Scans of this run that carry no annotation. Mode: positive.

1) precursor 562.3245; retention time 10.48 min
  503.2447 100
  521.2567 67
  420.2297 51
  537.2495 41
  562.3187 37
  493.2615 25
  421.2377 24
  504.2487 23
  492.2155 20
  522.2572 17
  475.2484 15
  505.2234 14
  488.2169 14
  477.2646 13

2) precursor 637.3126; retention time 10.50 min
  551.2684 100
  637.3046 97
  552.2701 43
  531.2399 11
  553.2718 8
  533.2558 8
  559.2358 8
  522.2263 7
  550.2574 6
  477.2654 5
  532.2438 5
  619.2930 4
  515.2446 4

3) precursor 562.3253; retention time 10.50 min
  562.3177 100
  503.2446 72
  521.2547 52
  420.2315 51
  537.2497 46
  504.2482 35
  493.2586 27
  421.2361 23
  475.2503 23
  492.2177 23
  477.2630 18
  522.2567 14
  477.1887 13
  476.2564 13

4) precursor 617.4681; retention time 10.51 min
  617.4607 100
  615.4216 13
  614.5740 8
  615.5417 7
  451.2596 7
  182.0739 6
  362.2546 6
  336.2971 5
  363.2445 4
  614.5364 4
  614.9879 4
  598.3993 4

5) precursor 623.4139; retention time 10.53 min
  139.0821 100
  621.5316 88
  467.2919 78
  545.2616 77
  621.3871 77
  531.3516 75
  246.1431 73
  501.2249 71
  532.3528 70
  621.2678 70
  145.1042 69
  272.1024 66
  237.1143 65
  518.3474 65

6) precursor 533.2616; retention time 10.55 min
  533.2546 100
  474.2393 16
  507.2760 13
  505.2592 12
  460.2272 10
  461.2661 9
  447.2202 8
  435.2524 8
  508.2765 8
  462.2393 7
  462.2757 5
  275.1354 5
  473.2313 5
  490.2306 5

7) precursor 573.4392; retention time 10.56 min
  573.4333 100
  571.3751 20
  571.3085 9
  500.0167 8
  293.1052 8
  308.2221 6
  203.0737 5
  216.9832 5
  570.4882 5
  109.1036 5
  469.1972 4
  513.3622 4
  426.3979 4
  570.4457 4

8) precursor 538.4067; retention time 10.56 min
  536.2709 100
  535.2696 93
  507.2762 18
  442.2873 16
  435.2565 15
  508.2773 15
  447.2185 14
  213.0796 12
  406.2025 12
  420.2316 12
  434.2501 11
  448.2175 11
  464.2874 9
  294.1396 9

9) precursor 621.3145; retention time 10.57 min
  535.2701 100
  621.3087 81
  536.2733 33
  537.2737 8
  545.2532 7
  447.2182 6
  507.2361 5
  507.2702 5
  517.2560 5
  489.2637 4
  605.2745 4
  533.2582 4
  618.4310 4

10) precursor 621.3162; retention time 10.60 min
  535.2722 100
  621.3092 64
  536.2746 44
  537.2758 8
  506.2307 4

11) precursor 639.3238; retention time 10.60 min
  639.3204 100
  553.2804 66
  637.2994 37
  551.2620 28
  595.3297 27
  503.2367 26
  554.2786 20
  539.2371 19
  219.1729 17
  579.2697 17
  552.2712 15
  621.3063 14
  637.3998 13
  448.2428 11

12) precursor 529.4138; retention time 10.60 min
  529.4062 100
  275.1412 8
  105.0656 8
  526.4432 8
  185.1568 7
  521.8137 7
  490.2372 7
  301.2227 7
  130.0796 7
  279.2652 7
  217.1019 7
  468.2262 7
  133.0831 5
  160.0801 5

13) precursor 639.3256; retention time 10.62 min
  639.3169 100
  553.2811 81
  595.3253 58
  554.2869 34
  596.3262 30
  503.2473 28
  539.2425 21
  521.2562 17
  524.2368 15
  552.2702 15
  637.2983 13
  504.2483 13
  551.2657 11
  621.3057 11

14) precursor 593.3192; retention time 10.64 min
  551.2665 100
  593.3107 100
  552.2610 39
  553.2593 31
  591.2615 20
  533.2504 15
  591.4008 15
  591.4899 11
  503.2460 11
  591.3557 11
  576.3274 11
  139.1090 10
  534.2629 10
  549.2451 9

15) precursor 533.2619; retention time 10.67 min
  533.2568 100
  505.2596 21
  506.2618 10
  461.2639 7
  504.2149 5
  507.2790 5
  461.2284 4
  435.2552 4
  447.2129 3
  462.2788 2
  474.2393 2
  436.2639 2
  477.2583 2
  432.2321 2

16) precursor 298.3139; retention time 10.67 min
  298.3119 100
  257.2430 9
  159.0814 7
  116.1053 5
  243.2160 4

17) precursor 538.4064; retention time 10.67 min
  535.2722 100
  536.2739 94
  536.3175 27
  507.2750 23
  435.2513 23
  184.0941 17
  436.2521 15
  463.2823 15
  447.2247 14
  507.2335 14
  184.1247 12
  193.0550 12
  137.1389 12
  434.2000 12

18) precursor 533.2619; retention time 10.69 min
  533.2556 100
  505.2601 19
  506.2617 6
  504.2140 6
  461.2664 6
  446.2480 4
  507.2751 4
  474.2399 3
  435.2492 3
  490.2392 3
  489.2653 2
  432.2307 2
  433.2375 2
  432.1858 2

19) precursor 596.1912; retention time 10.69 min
  596.1834 100
  494.1526 55
  495.1590 24
  550.1724 21
  496.1531 17
  567.1488 16
  497.1570 15
  553.2457 15
  495.1184 12
  568.1948 11
  480.1429 10
  554.2528 10
  498.1596 8
  594.3126 8

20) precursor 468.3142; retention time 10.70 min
  468.3094 100
  98.0597 26
  466.3275 19
  126.0564 17
  190.0846 13
  226.0828 8
  225.0714 8
  168.1056 7
  190.9137 7
  406.6613 6
  281.2296 6
  328.8278 6
  465.2350 5
  99.0589 4

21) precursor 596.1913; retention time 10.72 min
  596.1837 100
  496.1548 47
  494.1522 40
  550.1774 15
  552.1619 14
  567.1394 13
  553.2465 12
  493.1055 12
  522.1382 11
  551.1835 11
  497.1470 11
  495.1499 10
  481.1353 10
  569.1423 10

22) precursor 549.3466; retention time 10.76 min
  549.3403 100
  225.0754 24
  437.2138 24
  207.0646 14
  185.0802 13
  489.3243 12
  179.0684 12
  161.0600 12
  197.0791 9
  105.0656 8
  377.1970 7
  547.3365 7
  546.4937 7
  205.0914 6

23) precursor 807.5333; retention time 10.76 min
  807.5233 100
  497.3090 22
  333.1949 8
  805.5060 8
  498.3059 7
  551.2822 6
  184.0724 6
  134.1093 4
  798.3406 4
  804.4581 4
  709.4588 4
  195.1439 4
  105.0758 3
  495.3149 3

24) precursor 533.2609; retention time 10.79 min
  533.2563 100
  531.2374 38
  507.2696 35
  447.2229 32
  458.2541 24
  185.0809 23
  404.1976 23
  530.4680 22
  506.2321 22
  504.2311 21
  275.2086 19
  301.2188 19
  521.2514 19
  435.2525 19

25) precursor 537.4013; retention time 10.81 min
  537.3951 100
  535.2704 99
  507.2795 19
  508.2739 16
  447.2185 16
  448.2203 15
  146.1198 12
  478.2349 12
  434.2413 12
  435.2493 10
  506.2230 9
  420.2282 8
  436.2680 8
  509.2697 8

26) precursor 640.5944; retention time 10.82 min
  625.2193 100
  593.1945 67
  519.1966 54
  549.2018 47
  584.2159 42
  565.1995 36
  538.2115 36
  583.2134 33
  575.1854 32
  537.2055 28
  594.1961 27
  627.2236 26
  566.2079 25
  510.1852 25

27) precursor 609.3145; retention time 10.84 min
  609.3085 100
  549.2512 27
  550.2524 20
  540.2704 15
  607.3950 13
  495.2810 12
  539.2663 12
  607.5378 11
  262.1411 11
  465.2348 11
  521.2501 11
  466.2312 11
  523.2731 10
  606.4868 10

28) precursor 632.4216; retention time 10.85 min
  632.4123 100
  251.0927 87
  205.0811 38
  630.4028 37
  233.0839 36
  572.3904 34
  215.0715 24
  140.0689 23
  223.0907 20
  381.2217 19
  308.1451 17
  463.2347 17
  629.5319 16
  269.1020 16

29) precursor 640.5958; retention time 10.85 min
  625.2214 100
  519.1945 80
  593.1968 77
  565.1996 48
  584.2172 47
  626.2241 42
  594.1973 40
  549.2084 38
  555.2122 29
  537.2075 27
  550.2050 24
  627.2182 23
  520.1884 22
  547.2337 22

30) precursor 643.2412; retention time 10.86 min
  625.2209 100
  593.1940 92
  565.1985 68
  626.2245 57
  519.1921 57
  584.2175 46
  549.2055 44
  627.2225 39
  520.1895 31
  595.1939 31
  537.2061 31
  594.1978 30
  521.1905 29
  575.1826 28

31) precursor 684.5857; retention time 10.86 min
  684.5770 100
  236.1505 42
  474.3786 31
  458.3842 30
  456.3643 22
  682.2717 18
  682.5900 16
  446.3495 16
  596.1641 15
  446.1237 14
  681.2789 14
  475.3853 13
  111.1150 13
  313.2792 12

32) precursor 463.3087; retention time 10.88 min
  463.3022 100
  460.4017 7
  460.2978 7
  353.1831 6
  324.6641 6
  461.3761 4
  361.3299 4
  460.3555 4
  352.1804 4

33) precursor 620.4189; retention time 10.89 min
  620.4117 100
  618.4250 34
  535.2676 23
  617.9335 22
  617.4247 19
  533.2559 10
  295.1376 10
  402.3087 10
  257.2387 10
  137.1361 9
  536.2673 9
  417.1591 9
  575.3459 9
  616.8209 9

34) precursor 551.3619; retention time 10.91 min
  551.3542 100
  549.3401 71
  185.0821 29
  225.0746 21
  139.0735 17
  179.0693 14
  207.0646 12
  549.2501 11
  489.3176 10
  167.0710 10
  491.3309 9
  439.2229 9
  379.2086 9
  161.0576 8

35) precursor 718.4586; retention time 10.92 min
  360.3260 100
  718.4482 25
  361.3272 22
  105.0675 14
  716.4332 13
  122.0969 12
  714.4980 11
  242.1530 11
  598.4199 7
  675.4832 7
  295.1194 6
  259.0967 6
  635.3972 6
  715.4325 6

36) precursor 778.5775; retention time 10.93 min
  602.5363 100
  296.2955 69
  584.5240 53
  603.5379 41
  566.5118 35
  278.2852 29
  297.2975 25
  585.5237 24
  314.3036 23
  266.2812 21
  549.2490 18
  282.2794 17
  264.2661 14
  279.2686 14

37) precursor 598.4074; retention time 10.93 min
  598.3991 100
  596.4195 22
  471.2091 16
  243.1508 15
  595.9117 9
  189.0532 8
  587.4005 8
  275.0797 7
  419.4530 7
  221.1337 6
  132.0283 6
  463.2953 6
  587.3147 6
  596.3011 6

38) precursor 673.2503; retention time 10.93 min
  673.2414 100
  586.2311 29
  573.2152 13
  587.2372 13
  513.2037 12
  588.2377 12
  458.2085 11
  582.1948 10
  637.2659 9
  545.2220 9
  581.1976 9
  571.2078 9
  527.2256 8
  615.2137 8

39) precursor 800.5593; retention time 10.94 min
  624.5211 100
  184.0703 43
  625.5184 27
  798.7465 22
  440.2343 21
  313.2790 21
  179.0858 20
  311.1828 20
  382.3372 20
  360.3261 18
  666.5183 18
  515.7159 18
  271.1586 18
  132.0992 17

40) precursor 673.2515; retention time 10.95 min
  586.2341 100
  513.2049 45
  587.2369 45
  588.2311 44
  545.2192 42
  581.1954 36
  577.2473 32
  458.2098 31
  499.1890 30
  514.2111 23
  550.2564 23
  571.2121 21
  582.2024 19
  572.2188 19

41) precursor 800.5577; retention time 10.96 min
  800.5491 100
  624.5150 24
  625.5215 13
  497.3086 5
  401.3312 5
  797.7700 4
  291.1967 4
  484.3059 4
  797.4956 4
  626.5164 4
  342.1960 4
  652.3995 4
  377.1883 4
  474.2875 4

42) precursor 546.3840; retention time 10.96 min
  544.3670 100
  243.0921 57
  432.2396 53
  225.0752 49
  521.2542 45
  291.1925 43
  489.2510 42
  433.1970 41
  434.2490 40
  543.3917 40
  243.1209 38
  207.0640 36
  171.0993 35
  437.1950 34

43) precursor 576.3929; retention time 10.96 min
  576.3854 100
  574.4026 29
  221.1376 16
  232.1310 10
  573.9081 10
  573.4073 10
  565.8920 9
  278.2788 9
  565.3892 9
  556.4931 7
  465.2481 7
  573.5299 7
  558.4755 7
  455.2901 6

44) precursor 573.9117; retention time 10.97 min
  573.9075 100
  232.1278 36
  243.1488 24
  556.5079 23
  571.3946 20
  146.0956 19
  144.0738 19
  571.4533 18
  54.9483 17
  249.2556 17
  210.1188 17
  341.3420 17
  188.0991 16
  565.3873 16

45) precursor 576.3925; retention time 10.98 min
  576.3853 100
  574.4081 12
  565.8969 12
  573.9028 10
  177.1108 9
  565.3885 8
  573.4466 7
  573.3978 7
  276.1466 5
  97.1030 5
  465.2483 5
  466.2789 4
  422.2485 4
  199.1334 4

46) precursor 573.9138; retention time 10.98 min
  572.4069 100
  565.3925 77
  571.4202 69
  97.1010 43
  565.8972 42
  377.2041 40
  276.1625 38
  221.1395 37
  255.1874 37
  353.2213 34
  566.3797 34
  139.0880 33
  464.2627 33
  571.5311 33

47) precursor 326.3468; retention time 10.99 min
  256.2608 100
  324.3239 30
  243.8857 24
  144.1376 23
  285.2792 23

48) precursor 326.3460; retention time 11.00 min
  326.3424 100
  256.2631 20
  324.3201 5
  257.2654 4
  285.2762 3
  102.0953 2
  114.0919 2

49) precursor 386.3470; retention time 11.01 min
  386.3416 100
  105.0690 21
  122.0979 6
  135.1135 4
  148.0766 4
  384.3210 4
  384.2301 4
  169.1566 4
  198.1726 4
  302.2553 3
  349.2973 2
  348.3248 2
  103.0530 2

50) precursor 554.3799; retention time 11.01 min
  551.8864 100
  241.0736 99
  543.3737 89
  221.0466 87
  552.3617 73
  327.2138 61
  417.2406 58
  195.0651 55
  551.3714 55
  133.0847 53
  534.5292 53
  201.1655 48
  427.2651 47
  493.3021 46

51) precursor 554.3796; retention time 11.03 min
  554.3716 100
  551.8922 15
  552.3912 15
  543.8826 14
  221.0470 11
  552.3402 10
  534.5376 10
  177.1068 9
  295.2029 9
  151.0739 8
  266.1324 8
  544.3920 8
  519.3674 8
  169.0464 7

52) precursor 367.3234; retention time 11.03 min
  151.1467 100
  326.2139 86
  365.2890 84
  365.1921 68

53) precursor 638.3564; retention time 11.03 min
  638.3480 100
  447.2154 12
  462.2365 11
  517.2621 9
  475.2508 8
  610.3583 8
  461.2328 8
  620.3470 7
  434.2474 7
  612.3566 6
  635.2478 6
  476.2533 5
  636.5248 5
  636.5782 5

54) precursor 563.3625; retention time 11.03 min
  563.3564 100
  197.0841 30
  561.4012 18
  503.2394 18
  560.3895 14
  391.2219 12
  523.3044 12
  325.2954 11
  320.1543 11
  504.2474 11
  556.3576 9
  166.0912 9
  135.1199 8
  177.1191 8

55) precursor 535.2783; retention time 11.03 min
  535.2717 100
  533.3578 23
  532.3529 20
  447.2182 16
  507.2711 15
  532.8615 15
  508.4615 14
  533.2582 13
  133.0855 12
  435.2470 11
  533.5018 10
  533.7746 8
  476.1255 8
  508.2628 8

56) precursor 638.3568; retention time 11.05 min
  638.3496 100
  610.3533 19
  517.2612 15
  461.2342 11
  518.2657 8
  462.2393 7
  476.2414 6
  447.2346 5
  475.2512 4
  620.3358 4
  448.2225 4
  246.1572 4
  611.3522 4
  635.1605 4

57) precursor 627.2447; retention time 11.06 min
  627.2372 100
  567.2160 28
  568.2164 16
  371.0992 14
  541.1901 12
  569.2144 12
  539.1799 12
  266.1366 10
  313.2709 8
  463.3033 8
  293.1765 8
  355.0686 7
  248.1394 7
  446.1370 7

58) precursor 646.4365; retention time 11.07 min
  646.4282 100
  644.4124 71
  320.1496 22
  234.1484 18
  280.1570 16
  474.2823 16
  207.1364 14
  262.1426 13
  256.1377 12
  246.1495 12
  585.4004 11
  205.0829 11
  475.2729 11
  223.0960 11

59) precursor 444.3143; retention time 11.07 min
  444.3086 100
  98.0601 43
  442.4038 9
  126.0562 7
  148.0324 7
  160.1290 7
  442.2137 6
  100.0793 6
  149.0577 6
  442.3318 5
  242.2598 5
  146.0933 5
  93.0714 5
  166.0952 5

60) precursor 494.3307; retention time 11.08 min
  494.3237 100
  98.0611 21
  190.0820 15
  173.0223 6
  492.4612 6
  491.4843 6
  492.3539 5
  99.0606 5
  474.4321 4
  147.0336 4
  479.2445 3

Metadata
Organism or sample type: Cyanobacteria
Mass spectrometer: maXis
Preparation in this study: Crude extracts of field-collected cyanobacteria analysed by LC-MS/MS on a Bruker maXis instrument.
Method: maXis LC-MS/MS
Material: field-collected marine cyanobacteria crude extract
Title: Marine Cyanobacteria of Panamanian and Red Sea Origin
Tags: cyanobacteria
